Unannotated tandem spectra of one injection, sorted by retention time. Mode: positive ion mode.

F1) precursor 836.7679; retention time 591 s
Ion m/z:
88.1129 493.4209 495.4338 507.4371 519.4374 521.4542 547.4694 549.4841 561.4852 575.5011 577.5117 603.5371 792.7003 804.7046 804.7773 807.5715 807.7118 836.7591
intensity:
36 9 6 8 8 16 20 17 6 16 11 5 44 56 5 11 66 100

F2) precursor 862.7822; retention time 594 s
Ion m/z:
88.1133 521.4542 533.4504 547.4699 549.4857 551.5005 573.4839 575.5019 577.5154 601.5206 603.5320 818.7179 830.7168 833.7288 845.7199 850.6940 850.7792 862.7740
intensity:
22 3 2 5 6 4 5 19 6 2 4 11 26 37 3 50 4 100

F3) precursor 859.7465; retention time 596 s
Ion m/z:
59.0633 559.4683 561.4827 571.4672 575.4984 585.4837 597.4846 599.4993 603.5247 823.6705 825.6871 839.7041 842.7164 856.7320 859.7438
intensity:
15 18 15 3 3 2 14 8 2 8 2 9 24 77 100

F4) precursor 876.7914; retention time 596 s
Ion m/z:
102.1290 559.4692 561.4824 597.4839 599.5002 823.6653 839.7017 842.7182 856.7283 859.7438 876.7853
intensity:
3 7 7 6 5 5 5 12 47 100 11

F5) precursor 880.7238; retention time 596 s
Ion m/z:
184.0727 197.0802 535.4708 559.4675 561.4843 575.4991 597.4828 599.5019 823.6766 839.7093 842.7149 856.7319 859.7455 863.6891 876.7069 876.7969 880.7207
intensity:
3 16 6 7 6 3 6 4 4 6 13 49 100 10 69 13 84

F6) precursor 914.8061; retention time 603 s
Ion m/z:
88.1130 601.5144 603.5321 615.4971 875.7060 882.7470 897.7485 911.7770
intensity:
12 7 100 5 29 12 17 59

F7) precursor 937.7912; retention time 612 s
Ion m/z:
59.0625 577.5141 861.7598 890.8039 928.7411 937.7917
intensity:
2 2 3 21 100 19

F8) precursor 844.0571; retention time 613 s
Ion m/z:
509.4538 521.4557 523.4684 535.4694 537.4858 549.4847 563.4993 577.5139 591.5327 808.5787 808.7354
intensity:
38 6 8 31 20 43 34 6 3 2 100

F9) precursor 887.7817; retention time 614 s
Ion m/z:
59.0626 263.2350 313.2718 337.2705 573.4840 575.4996 577.5120 599.4990 601.5136 855.7380 887.7759
intensity:
5 4 2 2 34 100 8 60 32 7 41

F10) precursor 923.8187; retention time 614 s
Ion m/z:
339.2881 575.5004 576.5035 601.5162 602.5203 603.5310 604.5339 605.5458 623.4990 624.5035 625.5157 626.5190 649.5148 650.5189 887.7762 906.7580 916.8226 920.8243
intensity:
7 18 27 54 100 11 12 7 16 37 19 43 8 21 7 68 60 6

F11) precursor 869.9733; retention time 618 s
Ion m/z:
535.4696 537.4849 547.4686 549.4845 561.4846 563.4987 575.5010 577.5181 589.5147 603.5279 834.7512
intensity:
32 62 8 14 67 29 68 9 11 2 100

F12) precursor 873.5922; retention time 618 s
Ion m/z:
261.2209 263.2362 313.2726 573.4847 574.4878 575.4987 576.5018 577.5153 578.5191 599.4998 600.5030 601.5166 602.5184 604.5330 834.7487 838.7333 856.7414 870.9704
intensity:
4 5 3 37 59 89 100 22 34 55 87 27 49 4 7 10 85 7

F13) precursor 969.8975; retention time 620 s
Ion m/z:
88.1129 89.1157 601.5151 603.5338 649.5116 651.5323 931.7702 939.7622 948.7928 956.7070 956.7576 956.8574
intensity:
21 2 7 6 6 2 4 4 52 3 9 100

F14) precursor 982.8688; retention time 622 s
Ion m/z:
102.1282 610.8687 611.8741 612.8820 613.8879 865.7191 865.7900 880.8444 915.3307 915.8068 916.3352 982.8700
intensity:
14 3 18 15 6 26 3 2 3 100 33 47

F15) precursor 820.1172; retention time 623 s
Ion m/z:
495.4393 523.4702 551.5001 579.5320 796.7358
intensity:
11 100 48 6 95

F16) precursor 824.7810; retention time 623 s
Ion m/z:
521.4519 522.4568 523.4683 524.4719 525.4756 549.4843 550.4879 551.4930 552.5015 553.5057 577.5154 578.5187 579.5220 607.5556 807.7274 822.1053 822.7485
intensity:
4 3 59 51 47 78 71 100 13 16 45 35 48 3 2 3 19

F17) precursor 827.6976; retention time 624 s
Ion m/z:
523.4669 524.4728 525.4753 549.4840 550.4877 551.4918 552.5016 553.5071 577.5159 578.5182 579.5216 824.7563 827.7030
intensity:
9 20 21 9 31 36 6 7 6 15 20 100 96

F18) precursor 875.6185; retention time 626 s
Ion m/z:
239.2354 263.2357 264.2389 265.2512 313.2721 339.2873 575.4960 576.4999 577.5111 578.5148 600.5923 601.5118 602.5158 603.5323 604.5309 840.7447 858.7542 872.9774
intensity:
3 8 3 5 4 3 100 89 95 79 3 97 97 18 27 7 46 8

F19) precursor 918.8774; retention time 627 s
Ion m/z:
88.1129 575.4986 576.5013 577.5135 578.5162 601.5140 602.5168 612.8810 613.8873 614.8918 615.8953
intensity:
5 7 10 6 9 6 11 6 100 90 4

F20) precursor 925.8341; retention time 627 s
Ion m/z:
287.2354 313.2518 339.2868 577.5158 578.5194 602.5179 603.5316 604.5350 623.5005 624.5022 625.5152 626.5190 627.5307 628.5336 651.5295 652.5334 907.7661 908.7733
intensity:
10 8 10 59 66 9 84 100 13 17 41 54 18 23 24 34 13 69

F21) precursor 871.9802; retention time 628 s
Ion m/z:
123.1169 135.1125 339.2911 551.4976 573.4949 574.4874 575.5126 577.5105 599.4903 599.5172 600.5222 601.5325 784.5909
intensity:
9 9 15 56 51 13 100 19 20 26 13 33 45

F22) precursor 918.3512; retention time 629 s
Ion m/z:
612.8823 613.8868 614.8953 879.7334 918.3433
intensity:
15 88 16 11 100

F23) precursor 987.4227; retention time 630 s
Ion m/z:
88.1133 905.7501 944.8541 958.7654 958.8719 959.3723 987.4158
intensity:
6 3 21 2 100 3 42

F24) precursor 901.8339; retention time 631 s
Ion m/z:
339.2881 575.4991 576.5028 577.5154 578.5198 599.4995 600.5047 601.5140 602.5179 603.5303 604.5336 605.5467 606.5500 627.5306 628.5355 866.7644 884.7738 898.9097
intensity:
3 4 5 12 14 13 17 100 87 64 64 3 5 13 20 6 44 5

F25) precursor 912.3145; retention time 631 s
Ion m/z:
577.5171 578.5176 599.5001 600.5008 601.5156 602.5191 603.5306 604.5346 607.8502 608.8555 609.8626 610.8715 627.5298 628.5305 884.7729 894.8571 901.7993 912.3090
intensity:
6 11 7 15 53 100 34 70 7 9 8 6 7 17 15 9 30 39

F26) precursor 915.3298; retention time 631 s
Ion m/z:
59.0627 591.5320 601.5153 602.5193 603.5298 604.5328 607.8494 608.8569 609.8634 610.8710 611.8777 612.8831 613.8889 894.8594 901.7979 912.3090 912.7953 915.3293
intensity:
1 2 2 3 1 2 2 2 4 29 32 18 6 2 1 8 8 100

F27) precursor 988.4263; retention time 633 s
Ion m/z:
88.1129 603.5282 651.5275 906.7553 950.8088 970.7098 970.8724 984.6972 984.8882 985.4045 988.4243
intensity:
17 4 2 2 39 5 98 2 68 8 100

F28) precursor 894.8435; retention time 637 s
Ion m/z:
575.5009 577.5165 589.5144 591.5312 601.5141 603.5307 615.5311 870.8581 871.7691 888.7951 894.8391
intensity:
6 3 42 25 25 11 6 8 4 100 8

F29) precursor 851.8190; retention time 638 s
Ion m/z:
549.4834 550.4871 551.4992 552.5022 577.5135 578.5170 579.5278 580.5323 605.5445 606.5488 834.7542 849.0510
intensity:
5 5 62 63 100 94 2 3 2 3 2 2

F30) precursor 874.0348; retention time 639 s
Ion m/z:
550.4903 551.5019 552.5035 575.4980 577.5154 578.5202 599.4965 601.5150 851.7830 855.7363
intensity:
2 12 21 3 23 45 3 3 20 100

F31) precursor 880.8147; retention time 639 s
Ion m/z:
551.5010 552.5023 575.5000 577.5141 578.5183 579.5222 580.5256 581.5289 599.4957 601.5165 604.5347 605.5390 606.5406 607.5445 851.7809 855.7347 874.7791 880.8091
intensity:
5 8 3 13 22 15 18 11 1 3 2 7 11 7 9 43 8 100

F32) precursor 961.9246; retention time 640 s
Ion m/z:
88.1123 102.1286 103.1319 881.7481 891.8154 917.8224 946.8683
intensity:
2 76 8 10 5 9 100

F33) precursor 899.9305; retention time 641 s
Ion m/z:
265.2511 576.5020 577.5132 578.5179 579.5212 580.5327 581.5353 603.5295 604.5330 605.5366 861.7733 878.8002
intensity:
2 4 34 93 100 3 4 15 54 70 2 56

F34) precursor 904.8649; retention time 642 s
Ion m/z:
575.4988 577.5093 578.5164 579.5201 601.5144 602.5185 603.5276 604.5342 605.5385 606.5491 607.5535 629.5449 630.5487 631.5544 887.7896 901.9196 902.8092
intensity:
5 4 3 3 11 16 59 75 100 15 19 4 4 9 10 3 4

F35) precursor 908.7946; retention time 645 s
Ion m/z:
551.4980 563.4988 565.5140 577.5145 579.5289 591.5294 605.5461 625.5158 626.5143 864.7940
intensity:
2 11 40 30 3 40 7 2 2 100

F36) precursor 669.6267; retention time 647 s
Ion m/z:
135.1181 147.1164 149.1288 161.1319 162.1347 361.3093 369.3510 370.3534 371.3581 372.3610 373.3097 649.5895 669.6249
intensity:
2 3 2 3 3 2 23 52 100 29 2 20 39

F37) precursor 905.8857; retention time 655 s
Ion m/z:
577.5153 578.5190 603.5307 604.5344 605.5458 606.5485 607.5620 608.5642 631.5616 632.5657 888.8016 902.9225
intensity:
12 17 48 70 78 100 6 8 12 22 6 3

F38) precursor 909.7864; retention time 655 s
Ion m/z:
577.5149 578.5186 579.5271 603.5298 604.5342 605.5464 606.5500 607.5598 608.5652 627.5289 631.5618 632.5665 905.8298 906.8615 909.7822
intensity:
1 2 1 5 10 9 17 1 1 1 1 3 10 1 100

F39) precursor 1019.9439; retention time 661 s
Ion m/z:
369.3496 563.5365 575.4984 577.5148 591.5302 593.5479 603.5289 605.5465 617.5479 619.5629 621.5794 631.5602 645.5787 737.6836 758.5610 892.8271 918.8416 1019.9441
intensity:
56 3 3 5 14 7 7 16 12 29 5 6 7 3 3 36 98 100

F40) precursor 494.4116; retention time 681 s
Ion m/z:
102.1291 103.1304 149.0951 163.1099 165.0909 175.1109 177.0913 205.1216 219.1348 233.1535 301.1410 303.2364 383.3311 383.3606 413.2646 429.2399 429.3014 429.3727
intensity:
6 2 5 5 31 2 3 6 2 2 3 2 17 5 47 2 3 100

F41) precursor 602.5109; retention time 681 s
Ion m/z:
88.1130 149.0956 163.1129 165.0890 173.1243 191.1048 205.1198 215.1428 219.1362 301.1432 303.2260 369.3420 373.3081 383.3282 413.2632 413.2997 429.3695
intensity:
12 3 7 19 3 6 3 2 5 3 4 2 2 27 35 3 100

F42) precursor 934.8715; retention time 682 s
Ion m/z:
184.0725 369.3513 383.3307 413.2610 429.3709 549.4867 577.5154 605.5498 607.5582 633.5768 635.5948 661.6088 670.6440 723.4792 760.5818 782.5658 782.6910 934.8760
intensity:
34 71 5 6 19 4 12 7 2 11 17 21 15 2 74 70 3 100

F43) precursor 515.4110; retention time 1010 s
Ion m/z:
55.0208 88.1130 125.1059 143.0159 161.0259 178.9574 260.9614 329.2159 342.9684 413.2606 414.2682 437.2085 455.2198 498.4594 515.4102
intensity:
5 6 10 50 3 10 14 43 10 3 8 4 17 2 100

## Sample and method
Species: Homo sapiens
Sample: material: plasma
Project: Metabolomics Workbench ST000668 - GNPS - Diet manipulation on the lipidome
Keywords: Metabolomics Workbench, ST000668, MS analysis
Repository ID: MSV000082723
